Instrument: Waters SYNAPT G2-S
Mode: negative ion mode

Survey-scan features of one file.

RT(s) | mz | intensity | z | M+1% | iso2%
492 | 791.430 | 5.8e2 | - | - | -
492 | 180.997 | 3.8e2 | - | - | -
496 | 554.234 | 4.9e2 | - | - | -
496 | 243.970 | 3.7e2 | - | - | -
499 | 1173.658 | 2.4e4 | 1 | 79 | -
499 | 1065.560 | 4.1e2 | - | - | -
502 | 778.505 | 3.4e3 | 1 | 41 | -
508 | 342.193 | 3.9e2 | - | - | -
508 | 724.462 | 3.6e2 | - | - | -
511 | 1171.641 | 1.5e3 | 1 | 97 | -
511 | 310.173 | 5.2e2 | - | - | -
515 | 1173.658 | 2.1e4 | 1 | 76 | -
518 | 804.519 | 5.5e3 | 1 | 42 | 13
518 | 744.504 | 8.6e2 | 1 | 54 | -
518 | 741.442 | 4.1e2 | - | - | -
525 | 582.478 | 4.4e2 | - | - | -
537 | 830.530 | 9.0e2 | 1 | 56 | -
546 | 714.427 | 8.0e2 | - | - | -
560 | 224.807 | 7.2e2 | - | - | -
563 | 132.877 | 9.7e2 | - | - | -
563 | 581.491 | 6.2e2 | 1 | 58 | -
563 | 226.805 | 5.1e2 | - | - | -
563 | 136.872 | 4.5e2 | - | - | -
563 | 369.163 | 3.6e2 | - | - | -
566 | 134.875 | 1.2e3 | - | - | -
566 | 353.132 | 3.9e2 | - | - | -
569 | 766.481 | 8.6e2 | 1 | 59 | -
569 | 357.153 | 3.7e2 | - | - | -
589 | 168.997 | 1.1e3 | - | - | -
604 | 740.439 | 9.3e2 | - | - | -
612 | 839.415 | 5.4e2 | 1 | 30 | -
612 | 962.563 | 4.0e2 | - | - | -
615 | 197.997 | 3.7e2 | - | - | -
615 | 287.065 | 3.6e2 | - | - | -
641 | 788.911 | 3.9e2 | - | - | -
647 | 805.345 | 6.2e2 | - | - | -
647 | 201.999 | 4.3e2 | - | - | -
659 | 640.582 | 6.9e2 | 1 | 58 | -
662 | 806.528 | 7.2e2 | - | - | -
673 | 118.935 | 7.6e2 | - | - | -
